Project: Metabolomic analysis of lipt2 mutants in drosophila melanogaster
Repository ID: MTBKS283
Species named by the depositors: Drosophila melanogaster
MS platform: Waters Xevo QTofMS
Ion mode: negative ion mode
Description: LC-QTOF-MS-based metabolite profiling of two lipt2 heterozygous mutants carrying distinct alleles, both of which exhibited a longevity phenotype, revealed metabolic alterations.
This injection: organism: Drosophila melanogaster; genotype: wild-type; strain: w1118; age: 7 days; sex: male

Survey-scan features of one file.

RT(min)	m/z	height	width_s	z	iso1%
11.29	188.971	7.1e0	10	-	-
11.30	201.030	5.1e0	4	-	-
11.33	898.372	1.2e1	6	-	-
11.33	274.130	2.0e0	8	-	-
11.34	60.016	9.1e0	13	-	-
11.35	104.956	2.0e0	7	-	-
11.37	128.000	6.1e0	9	-	-
11.37	61.010	3.0e0	7	-	-
11.41	172.108	3.0e0	10	-	-
11.42	91.002	6.1e0	11	-	-
11.42	113.989	2.0e0	8	-	-
11.42	157.121	2.0e0	6	-	-
11.44	128.956	1.1e1	21	-	-
11.44	115.007	2.0e0	6	-	-
11.47	89.025	1.3e1	7	-	-
11.48	125.041	9.1e0	6	-	-
11.49	105.021	8.1e0	7	-	-
11.50	149.066	4.1e0	3	-	-
11.51	188.971	5.1e0	8	-	-
11.56	91.006	7.1e0	5	-	-
11.57	143.026	9.1e0	7	-	-
11.59	157.084	6.1e0	6	-	-
11.61	60.018	1.2e1	20	-	-
11.61	102.958	7.1e0	6	-	-
11.61	223.010	6.1e0	9	-	-
11.61	188.971	5.1e0	8	-	-
11.62	155.000	4.1e0	3	-	-
11.64	103.044	2.0e0	6	-	-
11.65	61.017	3.0e0	9	-	-
11.65	244.157	3.0e0	6	-	-
11.66	209.005	5.8e0	18	-	-
11.68	87.042	6.1e0	4	-	-
11.68	120.030	6.1e0	5	-	-
11.68	114.051	3.0e0	8	-	-
11.70	168.989	1.1e1	13	-	-
11.71	188.973	8.5e0	6	-	-
11.71	171.102	8.1e0	5	-	-
11.71	116.969	6.1e0	3	-	-
11.71	143.983	4.1e0	13	-	-
11.73	72.943	6.1e0	4	-	-
11.76	157.994	6.1e0	6	-	-
11.76	121.033	3.0e0	5	-	-
11.77	219.013	4.1e0	4	-	-
11.80	155.066	8.1e0	7	-	-
11.82	240.967	4.1e0	7	-	-
11.84	153.055	1.6e1	6	-	-
11.85	822.130	1.1e1	5	-	-
11.85	183.107	9.1e0	5	-	-
11.86	264.139	1.2e1	5	-	-
11.86	125.047	7.1e0	5	-	-
11.87	128.957	1.6e1	8	-	-
11.87	188.974	6.1e0	6	-	-
11.89	60.015	1.1e1	7	-	-
11.90	121.031	4.1e0	5	-	-
11.91	102.956	9.1e0	13	-	-
11.92	120.031	5.8e0	6	-	-
11.94	158.991	1.1e1	13	-	-
11.96	156.107	6.1e0	8	-	-
11.97	179.056	3.0e0	5	-	-
11.98	182.985	4.1e0	4	-	-
11.99	168.992	9.1e0	6	-	-
11.99	72.945	4.1e0	8	-	-
11.99	154.997	4.1e0	4	-	-
11.99	158.084	3.0e0	5	-	-
12.00	157.088	7.1e0	4	-	-
12.00	245.148	6.1e0	4	-	-
12.03	128.960	1.4e1	12	-	-
12.04	157.989	4.1e0	5	-	-
12.05	209.167	1.0e1	4	-	-
12.08	91.004	9.1e0	13	-	-
12.08	114.057	2.0e0	6	-	-
12.08	96.043	2.0e0	7	-	-
12.10	105.022	6.1e0	10	-	-
12.11	70.946	3.4e0	5	-	-
12.12	223.017	8.4e0	9	-	-
12.14	125.042	5.1e0	5	-	-
12.14	96.964	4.1e0	8	-	-
12.14	61.021	4.1e0	4	-	-
12.17	60.017	1.5e1	7	-	-
12.19	111.079	5.1e0	3	-	-
12.19	305.007	3.0e0	5	-	-
12.20	182.986	8.1e0	6	-	-
12.21	155.003	3.0e0	5	-	-
12.22	88.039	2.0e0	8	-	-
12.24	155.074	9.1e0	8	-	-
12.25	417.169	8.1e0	3	-	-
12.25	128.009	8.1e0	5	-	-
12.26	116.972	6.1e0	6	-	-
12.26	188.970	5.2e0	6	-	-
12.26	288.193	4.1e0	6	-	-
12.26	153.056	4.1e0	5	-	-
12.28	105.021	8.1e0	6	-	-
12.28	70.947	3.0e0	10	-	-
12.29	155.069	9.1e0	12	-	-
12.29	280.137	5.1e0	6	-	-
12.31	96.965	6.1e0	7	-	-
12.31	244.155	5.4e0	11	-	-
12.32	59.835	3.0e0	5	-	-
12.35	221.082	6.1e0	4	-	-
12.36	125.046	9.1e0	6	-	-
12.36	144.976	3.0e0	6	-	-
12.40	103.035	3.0e0	7	-	-
12.40	118.936	2.0e0	7	-	-
12.41	154.068	4.1e0	4	-	-
12.41	103.040	3.0e0	9	-	-
12.42	116.973	7.1e0	6	-	-
12.42	61.022	4.1e0	6	-	-
12.42	101.020	3.0e0	12	-	-
12.43	73.030	4.1e0	3	-	-
12.45	87.044	7.1e0	6	-	-
12.48	158.985	1.2e1	5	-	-
12.49	148.054	3.0e0	7	-	-
12.52	121.028	3.0e0	7	-	-
12.52	60.089	2.0e0	5	-	-
12.53	89.024	1.1e1	8	-	-
12.55	100.930	4.8e0	3	-	-
12.56	188.971	5.1e0	9	-	-
12.56	87.047	4.7e0	4	-	-
12.56	120.039	4.1e0	3	-	-
12.59	194.981	5.1e0	6	-	-
12.59	154.093	4.1e0	5	-	-
12.60	191.096	6.1e0	4	-	-
12.60	91.003	5.1e0	8	-	-
12.60	72.948	3.0e0	3	-	-
12.61	103.044	3.0e0	6	-	-
12.63	118.929	2.0e0	5	-	-
12.64	511.197	5.5e0	7	-	-
12.66	128.960	1.6e1	10	-	-
12.66	223.021	1.0e1	3	-	-
12.66	157.086	6.1e0	6	-	-
12.67	266.179	8.9e0	4	-	-
12.68	155.071	9.8e0	8	-	-
12.68	128.003	8.1e0	14	-	-
12.68	125.041	7.1e0	6	-	-
12.68	202.982	6.1e0	7	-	-
12.68	320.999	2.0e0	6	-	-
12.69	156.102	1.5e1	6	-	-
12.71	130.943	4.1e0	6	-	-
12.73	91.004	5.1e0	4	-	-
12.74	96.042	4.1e0	6	-	-
12.75	60.020	7.9e0	6	-	-
12.76	87.045	6.1e0	10	-	-
12.78	209.005	8.1e0	6	-	-
12.78	194.993	5.1e0	6	-	-
12.80	61.017	4.1e0	4	-	-
12.82	223.019	1.0e1	8	-	-
12.83	241.145	2.0e0	4	-	-
12.84	202.990	1.1e1	8	-	-
12.88	102.955	8.1e0	9	-	-
12.88	153.055	3.0e0	5	-	-
12.89	155.007	6.1e0	6	-	-
12.90	128.958	1.5e1	17	-	-
12.90	129.088	5.1e0	6	-	-
12.91	266.992	1.6e1	4	-	-
12.91	105.022	5.1e0	13	-	-
12.92	209.004	5.1e0	6	-	-
12.94	73.027	4.1e0	7	-	-
12.94	142.454	4.1e0	3	-	-
12.94	143.311	3.0e0	6	-	-
12.95	341.114	1.4e1	4	-	-
12.95	288.161	4.1e0	4	-	-
12.96	130.952	5.1e0	10	-	-
12.98	143.076	3.0e0	5	-	-
13.01	156.103	1.3e1	6	-	-
13.01	128.004	7.2e0	10	-	-
13.01	129.988	3.0e0	5	-	-
13.02	157.083	5.1e0	5	-	-
13.02	194.996	4.9e0	4	-	-
13.03	91.002	1.0e1	10	-	-
13.03	143.024	9.1e0	4	-	-
13.03	61.987	2.0e0	5	-	-
13.04	105.016	4.1e0	7	-	-
13.06	209.006	7.1e0	10	-	-
13.09	158.987	1.1e1	7	-	-
13.09	91.007	8.1e0	9	-	-
13.11	129.094	4.1e0	10	-	-
13.13	157.990	4.1e0	6	-	-
13.15	60.017	1.6e1	15	-	-
13.15	129.005	6.3e0	5	-	-
13.17	182.993	1.4e1	5	-	-
13.17	102.959	8.1e0	11	-	-
13.17	59.554	2.0e0	4	-	-
13.18	121.026	3.0e0	2	-	-
13.18	101.025	3.0e0	4	-	-
13.19	87.047	5.1e0	4	-	-
13.19	73.030	2.0e0	5	-	-
13.22	158.993	1.2e1	9	-	-
13.22	155.074	6.1e0	4	-	-
13.23	156.104	7.1e0	3	-	-
13.24	113.983	3.0e0	6	-	-
13.25	157.997	8.3e0	7	-	-
13.27	202.984	6.1e0	6	-	-
13.29	211.129	1.3e1	4	-	-
13.29	320.898	7.8e0	4	-	-
13.29	70.949	4.1e0	4	-	-
13.30	128.963	1.6e1	14	-	-
13.31	91.003	8.1e0	12	-	-
13.33	116.972	6.1e0	10	-	-
13.33	168.990	5.1e0	7	-	-
13.33	244.158	4.1e0	7	-	-
13.33	113.985	3.6e0	7	-	-
13.34	128.006	9.9e0	6	-	-
13.34	313.217	8.1e0	6	-	-
13.36	142.077	3.0e0	7	-	-
13.40	228.157	9.1e0	7	-	-
13.40	202.993	4.1e0	4	-	-
13.43	180.979	4.1e0	6	-	-
13.44	217.003	1.1e1	6	-	-
13.44	96.966	8.9e0	8	-	-
13.45	88.046	3.0e0	3	-	-
13.46	87.045	5.1e0	7	-	-
13.46	129.007	5.1e0	8	-	-
13.46	61.017	5.1e0	5	-	-
13.47	102.956	7.1e0	4	-	-
13.48	116.976	7.6e0	3	-	-
13.51	96.043	4.1e0	4	-	-
13.52	128.004	1.0e1	10	-	-
13.54	96.043	4.1e0	4	-	-
13.55	223.023	1.2e1	8	-	-
13.55	657.262	8.1e0	4	-	-
13.55	114.052	5.1e0	6	-	-
13.57	148.070	4.1e0	5	-	-
13.58	128.963	1.1e1	8	-	-
13.58	156.098	4.1e0	5	-	-
13.59	103.036	4.1e0	6	-	-
13.60	105.022	6.1e0	4	-	-
13.60	92.930	2.0e0	6	-	-
13.62	155.070	6.1e0	6	-	-
13.66	120.039	5.8e0	8	-	-
13.66	155.073	5.7e0	4	-	-
13.66	314.210	3.0e0	6	-	-
13.71	73.031	2.0e0	8	-	-
13.72	128.003	8.2e0	6	-	-
13.72	291.009	3.0e0	6	-	-
13.72	276.994	2.0e0	9	-	-
13.73	307.180	2.0e0	6	-	-
13.75	334.185	2.0e0	6	-	-
13.76	208.137	5.1e0	5	-	-
13.76	103.038	5.1e0	5	-	-
13.80	128.959	1.3e1	18	-	-
13.80	228.986	2.0e0	6	-	-
13.80	153.056	2.0e0	6	-	-
13.82	209.007	7.8e0	8	-	-
13.82	120.037	5.1e0	15	-	-
13.85	105.019	9.1e0	6	-	-
13.85	61.019	4.1e0	13	-	-
13.86	143.030	5.5e0	8	-	-
13.87	433.163	2.0e0	7	-	-
13.90	191.099	1.1e1	7	-	-
13.90	129.974	4.1e0	3	-	-
13.90	121.031	3.0e0	6	-	-
13.92	142.235	2.0e0	6	-	-
13.93	143.106	1.3e1	8	-	-
13.93	60.018	1.1e1	28	-	-
13.93	101.021	5.1e0	6	-	-
13.93	103.042	4.1e0	8	-	-
13.93	219.080	3.0e0	3	-	-
13.94	111.024	7.1e0	8	-	-
13.94	96.963	6.1e0	8	-	-
13.94	328.224	5.7e0	4	-	-
13.94	226.141	5.1e0	10	-	-
13.94	59.158	4.1e0	4	-	-
13.95	128.005	1.1e1	8	-	-
13.95	72.942	5.1e0	6	-	-
13.95	85.026	3.0e0	4	-	-
13.95	170.087	3.0e0	10	-	-
13.96	70.950	4.1e0	10	-	-
13.96	441.236	2.0e0	6	-	-
13.99	116.973	9.1e0	4	-	-
14.00	298.211	1.1e1	6	-	-
14.00	156.107	9.4e0	11	-	-
14.00	129.976	4.1e0	7	-	-
14.00	170.087	3.0e0	10	-	-
14.01	169.052	6.1e0	7	-	-
14.01	187.141	6.1e0	6	-	-
14.02	73.030	4.1e0	7	-	-
14.02	165.023	2.0e0	6	-	-
14.03	168.990	8.9e0	5	-	-
14.03	244.150	6.1e0	12	-	-
14.03	101.026	4.1e0	6	-	-
14.03	223.125	3.0e0	6	-	-
14.04	121.035	6.9e0	6	-	-
14.04	101.934	5.6e0	8	-	-
14.06	385.300	9.8e0	7	-	-
14.06	201.148	7.1e0	3	-	-
14.06	341.105	5.1e0	6	-	-
14.06	433.244	3.7e0	6	-	-
14.06	177.085	3.0e0	7	-	-
14.07	442.281	1.1e1	6	-	-
14.07	143.024	1.1e1	7	-	-
14.07	179.057	6.1e0	6	-	-
14.08	125.049	8.2e0	8	-	-
14.09	173.082	3.8e0	4	-	-
14.09	98.947	3.0e0	9	-	-
14.09	243.161	3.0e0	6	-	-
14.10	87.045	7.5e0	11	-	-
14.11	281.129	9.9e0	4	-	-
14.11	143.114	8.5e0	6	-	-
14.13	60.017	1.4e1	3	-	-
14.15	128.005	9.2e0	6	-	-
14.15	105.018	6.1e0	6	-	-
14.16	102.958	1.1e1	5	-	-
14.16	91.004	8.1e0	8	-	-
14.17	241.180	1.4e1	6	-	-
14.17	128.954	1.2e1	4	-	-
14.18	248.972	1.0e1	6	-	-
14.18	132.990	5.1e0	4	-	-
14.18	84.992	2.0e0	9	-	-
14.20	422.282	1.6e1	3	-	-
14.21	375.191	5.8e0	7	-	-
14.22	73.030	7.1e0	4	-	-
14.23	283.214	1.4e1	4	-	-
14.23	629.108	1.0e1	4	-	-
14.25	128.006	8.9e0	5	-	-
14.25	102.051	3.0e0	6	-	-
14.28	72.945	8.1e0	5	-	-
14.30	142.975	1.1e1	5	-	-
14.30	255.232	8.1e0	6	-	-
14.31	248.975	1.5e1	6	-	-
14.31	413.187	6.2e0	5	-	-
14.31	70.948	5.7e0	4	-	-
14.36	91.002	1.2e1	4	-	-
14.37	128.008	1.1e1	3	-	-
14.37	339.234	7.5e0	7	-	-
14.37	61.021	5.1e0	5	-	-
14.42	168.988	8.1e0	4	-	-
14.43	70.947	8.1e0	11	-	-
14.44	171.131	7.1e0	7	-	-
14.45	132.947	1.6e1	6	-	-
14.45	136.893	9.7e0	6	-	-
14.45	61.987	5.1e0	14	-	-
14.46	103.036	6.0e0	3	-	-
14.48	269.210	1.6e1	4	-	-
14.48	142.976	1.3e1	4	-	-
14.49	72.943	5.1e0	6	-	-
14.52	300.259	9.9e0	5	-	-
14.55	231.871	1.0e1	8	-	-
14.56	197.005	8.1e0	6	-	-
14.58	91.005	1.3e1	14	-	-
14.59	125.047	8.1e0	15	-	-
14.60	396.276	1.6e1	3	-	-
14.60	398.292	1.6e1	4	-	-
14.60	128.005	1.1e1	11	-	-
14.60	177.090	4.1e0	4	-	-
14.62	429.280	1.5e1	4	-	-
14.64	392.282	1.7e1	4	-	-
14.65	60.016	1.0e1	8	-	-
14.66	87.046	7.1e0	9	-	-
14.67	354.229	1.3e1	6	-	-
14.70	91.001	1.1e1	6	-	-
14.70	68.998	3.0e0	4	-	-
14.74	121.029	5.1e0	10	-	-
14.77	405.293	1.5e1	6	-	-
14.78	161.912	1.2e1	4	-	-
14.80	60.020	7.7e0	6	-	-
14.83	91.004	1.4e1	12	-	-
14.83	87.045	5.1e0	6	-	-
14.84	143.104	7.0e0	10	-	-
14.85	356.248	1.3e1	10	-	-
14.85	404.286	1.0e1	7	-	-
14.86	182.988	1.5e1	10	-	-
14.86	299.246	1.4e1	4	-	-
14.87	208.925	5.6e0	6	-	-
14.87	110.979	5.1e0	6	-	-
14.87	935.457	5.1e0	4	-	-
14.90	197.003	1.6e1	4	-	-
14.90	307.230	1.1e1	10	-	-
14.90	60.017	8.3e0	11	-	-
14.92	159.101	5.1e0	6	-	-
14.93	99.012	5.1e0	6	-	-
14.94	209.004	4.1e0	8	-	-
14.97	101.058	5.1e0	7	-	-
14.99	491.354	1.0e1	6	-	-
15.00	465.342	5.1e0	6	-	-
15.02	101.058	5.1e0	7	-	-
15.04	99.007	7.1e0	16	-	-
15.06	168.988	8.9e0	11	-	-
15.06	128.003	6.5e0	5	-	-
15.07	519.337	1.0e1	4	-	-
15.08	115.920	1.2e1	9	-	-
15.08	280.235	1.0e1	5	-	-
15.08	159.912	6.1e0	6	-	-
15.09	229.876	6.1e0	6	-	-
15.09	103.045	5.6e0	4	-	-
15.13	927.530	1.3e1	3	-	-
15.14	117.020	3.6e0	6	-	-
15.15	354.224	9.1e0	5	-	-
15.16	356.231	1.3e1	4	-	-
15.16	134.040	6.7e0	6	-	-
15.16	104.962	5.1e0	6	-	-
15.18	126.934	1.1e1	6	-	-
15.18	341.108	1.0e1	7	-	-
15.18	875.449	5.7e0	4	-	-
15.19	105.021	6.7e0	21	-	-
15.22	180.969	1.1e1	7	-	-
15.22	125.040	9.1e0	4	-	-
15.23	460.322	1.2e1	15	-	-
15.23	277.219	8.1e0	4	-	-
15.23	126.938	7.1e0	7	-	-
15.23	68.996	5.1e0	10	-	-
